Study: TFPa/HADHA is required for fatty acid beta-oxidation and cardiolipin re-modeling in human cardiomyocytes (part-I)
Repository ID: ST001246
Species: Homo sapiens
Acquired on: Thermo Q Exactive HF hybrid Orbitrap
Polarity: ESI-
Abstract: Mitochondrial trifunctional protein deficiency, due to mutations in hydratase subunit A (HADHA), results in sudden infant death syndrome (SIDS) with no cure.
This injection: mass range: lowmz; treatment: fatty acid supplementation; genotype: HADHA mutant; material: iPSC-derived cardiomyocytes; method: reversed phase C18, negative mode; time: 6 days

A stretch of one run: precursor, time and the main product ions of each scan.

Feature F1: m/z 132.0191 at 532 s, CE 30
77.013 89
91.029 100
111.119 50

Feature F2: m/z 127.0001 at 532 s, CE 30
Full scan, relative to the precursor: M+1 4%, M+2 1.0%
70.094 96
75.007 98
75.964 92
79.891 86
88.995 100
92.898 94
124.052 96

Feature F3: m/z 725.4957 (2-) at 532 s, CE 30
78.958 4
152.995 18
279.233 84
280.236 5
281.249 100
282.252 6
415.225 13
417.242 8
593.373 3
725.503 3

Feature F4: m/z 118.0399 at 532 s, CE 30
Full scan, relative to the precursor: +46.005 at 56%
76.047 11
85.952 15
91.029 60
100.925 20
118.040 100

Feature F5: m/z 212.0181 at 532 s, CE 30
92.049 30
134.027 6
136.043 21
141.000 34
146.097 46
148.112 100
156.012 22

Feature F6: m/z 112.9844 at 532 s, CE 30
72.993 46
74.946 46
87.931 53
89.078 48
90.068 56
90.087 55
93.119 47
94.129 56
94.858 43
95.951 100
104.903 55

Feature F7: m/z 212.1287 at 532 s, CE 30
92.049 29
136.043 24
141.001 29
146.096 40
148.112 100
156.011 20

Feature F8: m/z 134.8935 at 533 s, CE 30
99.925 1
134.894 100

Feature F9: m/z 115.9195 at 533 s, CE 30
89.013 46
99.924 12
115.919 100

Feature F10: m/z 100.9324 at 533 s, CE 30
81.115 1
100.932 100

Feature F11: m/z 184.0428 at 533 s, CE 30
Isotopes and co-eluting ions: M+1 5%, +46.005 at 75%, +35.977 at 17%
76.969 4
94.979 2
104.903 1
157.051 1
166.032 13
182.027 1
184.043 100

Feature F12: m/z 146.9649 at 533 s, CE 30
73.632 86
73.784 90
77.722 82
99.981 83
102.541 100

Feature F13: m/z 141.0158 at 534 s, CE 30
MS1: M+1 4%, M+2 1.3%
74.090 83
95.631 86
97.835 79
104.756 100
111.320 89
118.909 87
127.236 88

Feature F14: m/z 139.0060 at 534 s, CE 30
96.959 100
139.006 41

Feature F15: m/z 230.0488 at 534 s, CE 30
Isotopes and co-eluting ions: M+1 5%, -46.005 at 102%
164.905 21
184.043 26
213.970 73
213.995 100

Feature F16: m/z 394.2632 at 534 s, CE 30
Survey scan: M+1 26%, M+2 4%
88.028 87
115.860 99
162.832 81
326.985 89
386.458 100

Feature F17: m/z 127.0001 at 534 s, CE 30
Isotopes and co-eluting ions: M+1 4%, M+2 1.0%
95.530 100
111.566 79

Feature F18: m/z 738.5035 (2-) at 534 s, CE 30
132.840 3
135.282 2
152.995 17
170.633 3
217.577 9
279.197 3
279.233 100
280.237 9
281.249 60
282.251 3
305.249 6
307.264 37
309.279 13
415.226 15
417.242 5
504.145 3
1144.887 3

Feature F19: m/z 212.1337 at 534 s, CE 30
92.049 31
134.027 6
136.043 25
141.000 31
146.097 47
148.112 100
156.012 21
212.134 6

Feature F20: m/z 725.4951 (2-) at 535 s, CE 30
78.958 2
152.995 16
217.970 2
279.233 77
280.237 5
281.249 100
281.285 2
282.252 6
415.227 16
417.241 9

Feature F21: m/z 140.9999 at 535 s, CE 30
73.797 86
87.715 98
109.930 89
118.812 100

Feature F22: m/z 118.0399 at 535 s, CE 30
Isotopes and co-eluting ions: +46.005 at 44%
90.899 9
91.029 51
100.925 16
118.040 100

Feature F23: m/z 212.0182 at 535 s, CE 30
92.049 27
134.027 7
136.043 23
141.000 32
146.096 48
148.112 100
156.011 20

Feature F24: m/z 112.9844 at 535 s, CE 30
71.139 91
83.117 95
91.432 100
100.059 85
108.201 91
109.896 81

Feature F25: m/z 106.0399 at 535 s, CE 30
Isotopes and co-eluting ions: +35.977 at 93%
81.002 3
93.228 3
106.040 100

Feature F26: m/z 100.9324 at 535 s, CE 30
99.925 66
100.932 100

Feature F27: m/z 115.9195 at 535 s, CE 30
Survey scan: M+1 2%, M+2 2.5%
89.013 30
115.920 100

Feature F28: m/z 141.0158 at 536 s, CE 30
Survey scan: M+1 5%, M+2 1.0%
82.608 72
98.377 100
141.018 86

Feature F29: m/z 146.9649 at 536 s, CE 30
87.114 98
101.422 100

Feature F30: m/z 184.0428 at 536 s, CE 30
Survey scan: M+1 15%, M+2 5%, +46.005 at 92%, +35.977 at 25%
76.969 6
94.979 3
148.022 1
166.032 14
182.027 1
184.043 100

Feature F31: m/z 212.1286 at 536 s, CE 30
92.049 30
134.027 7
136.043 20
141.000 30
146.097 44
148.112 100
156.011 19

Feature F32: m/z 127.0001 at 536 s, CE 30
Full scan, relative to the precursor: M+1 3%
126.904 100

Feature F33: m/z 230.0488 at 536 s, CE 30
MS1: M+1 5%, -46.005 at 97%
133.463 19
184.043 28
187.653 20
197.179 22
217.573 100

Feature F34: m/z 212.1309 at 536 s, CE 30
92.049 27
134.027 6
136.043 20
141.001 29
146.097 42
148.112 100
156.011 21
212.135 7

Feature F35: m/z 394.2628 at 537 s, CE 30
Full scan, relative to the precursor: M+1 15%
130.808 74
191.468 76
197.329 67
220.723 100
253.664 82
326.189 75
358.773 62
382.878 72

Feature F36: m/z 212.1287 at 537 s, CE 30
92.049 27
136.043 19
141.000 28
146.097 46
148.112 100
156.012 19

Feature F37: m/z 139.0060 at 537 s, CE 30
78.678 5
87.581 5
93.584 3
96.959 100
102.797 4
139.006 37

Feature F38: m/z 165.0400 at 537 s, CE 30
74.990 3
93.000 2
121.029 4
149.009 100
165.040 31

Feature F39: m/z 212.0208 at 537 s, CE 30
92.049 27
136.043 21
141.001 26
146.096 45
148.112 100
156.012 22

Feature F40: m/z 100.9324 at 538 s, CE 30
99.925 70
100.932 100
